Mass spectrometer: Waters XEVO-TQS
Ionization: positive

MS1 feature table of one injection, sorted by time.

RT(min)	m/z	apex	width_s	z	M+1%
5.35	296.211	5.1e6	8	-	-
5.35	214.375	4.1e6	14	-	-
5.39	728.127	3.9e7	10	-	-
5.39	728.191	3.7e7	10	-	-
5.39	728.383	3.4e7	8	-	-
5.39	728.063	3.3e7	10	-	-
5.39	728.447	3.3e7	10	-	-
5.39	295.122	3.3e7	18	-	-
5.39	728.255	3.2e7	10	-	-
5.39	295.058	3.2e7	18	-	-
5.39	295.186	3.2e7	18	-	-
5.39	295.250	3.1e7	18	-	-
5.39	728.511	3.1e7	10	-	-
5.39	294.994	3.0e7	18	-	-
5.39	294.802	2.9e7	18	-	-
5.39	233.970	2.8e7	88	-	-
5.39	294.930	2.7e7	18	-	-
5.39	295.314	2.6e7	18	-	-
5.39	295.378	2.6e7	18	-	-
5.39	294.738	2.6e7	18	-	-
5.39	294.866	2.5e7	20	-	-
5.39	234.098	2.4e7	88	-	-
5.39	295.442	2.4e7	18	-	-
5.39	295.506	2.3e7	18	-	-
5.39	727.871	2.2e7	10	-	-
5.39	235.571	2.1e7	92	-	-
5.39	294.674	2.1e7	18	-	-
5.39	234.226	2.1e7	77	-	-
5.39	294.610	2.0e7	18	-	-
5.39	233.585	1.9e7	92	-	-
5.39	233.521	1.9e7	96	-	-
5.39	295.570	1.7e7	20	-	-
5.39	295.763	1.1e7	14	-	-
5.39	295.955	7.5e6	16	-	-
5.39	295.891	6.7e6	24	-	-
5.39	296.019	6.0e6	10	-	-
5.39	294.482	5.5e6	27	-	-
5.42	772.558	2.5e7	6	-	-
5.42	772.686	2.4e7	6	-	-
5.42	295.634	1.3e7	20	-	-
5.42	178.386	6.8e6	116	-	-
5.42	295.827	6.8e6	37	-	-
5.42	170.957	6.7e6	18	-	-
5.42	227.246	6.3e6	84	-	-
5.45	816.284	2.1e7	8	-	-
5.45	816.540	1.9e7	8	-	-
5.45	219.305	1.6e7	10	-	-
5.45	817.052	1.5e7	8	-	-
5.45	219.177	1.5e7	10	-	-
5.45	219.049	1.5e7	10	-	-
5.45	219.113	1.5e7	10	-	-
5.45	218.857	1.5e7	12	-	-
5.45	218.985	1.3e7	10	-	-
5.45	219.241	1.3e7	14	-	-
5.45	218.729	1.3e7	10	-	-
5.45	219.434	1.3e7	8	-	-
5.45	219.369	1.3e7	10	-	-
5.45	218.921	1.1e7	8	-	-
5.45	218.793	1.1e7	10	-	-
5.45	157.829	9.7e6	16	-	-
5.45	157.957	8.9e6	12	-	-
5.45	219.498	8.8e6	10	-	-
5.45	177.809	8.7e6	65	-	-
5.45	281.163	8.4e6	18	-	-
5.45	158.341	7.6e6	8	-	-
5.45	281.099	7.4e6	55	-	-
5.45	280.907	6.9e6	49	-	-
5.45	281.227	6.6e6	27	-	-
5.45	281.035	6.3e6	57	-	-
5.45	280.843	6.3e6	45	-	-
5.45	238.260	6.2e6	57	-	-
5.45	281.355	5.4e6	59	-	-
5.49	461.406	1.8e7	8	-	-
5.49	460.958	1.6e7	8	-	-
5.49	280.715	7.9e6	61	-	-
5.52	293.457	9.8e6	49	-	-
5.52	177.745	7.4e6	100	-	-
5.56	234.290	2.0e7	90	-	-
5.56	149.055	1.9e7	8	-	-
5.56	148.927	1.7e7	12	-	-
5.56	149.120	1.7e7	22	-	-
5.56	148.991	1.6e7	6	-	-
5.56	148.863	1.6e7	12	-	-
5.56	292.945	1.5e7	47	-	-
5.56	149.184	1.5e7	12	-	-
5.56	148.799	1.4e7	14	-	-
5.56	293.201	1.3e7	53	-	-
5.56	100.064	1.2e7	94	-	-
5.56	293.137	1.2e7	55	-	-
5.56	148.735	1.2e7	12	-	-
5.56	148.671	1.1e7	22	-	-
5.56	149.312	1.0e7	24	-	-
5.56	149.376	9.9e6	20	-	-
5.56	171.085	8.6e6	39	-	-
5.56	237.812	7.9e6	90	-	-
5.56	238.068	7.3e6	98	-	-
5.56	73.869	7.2e6	88	-	-
5.56	149.440	7.0e6	18	-	-
5.56	177.681	6.2e6	43	-	-
5.56	292.625	5.9e6	41	-	-
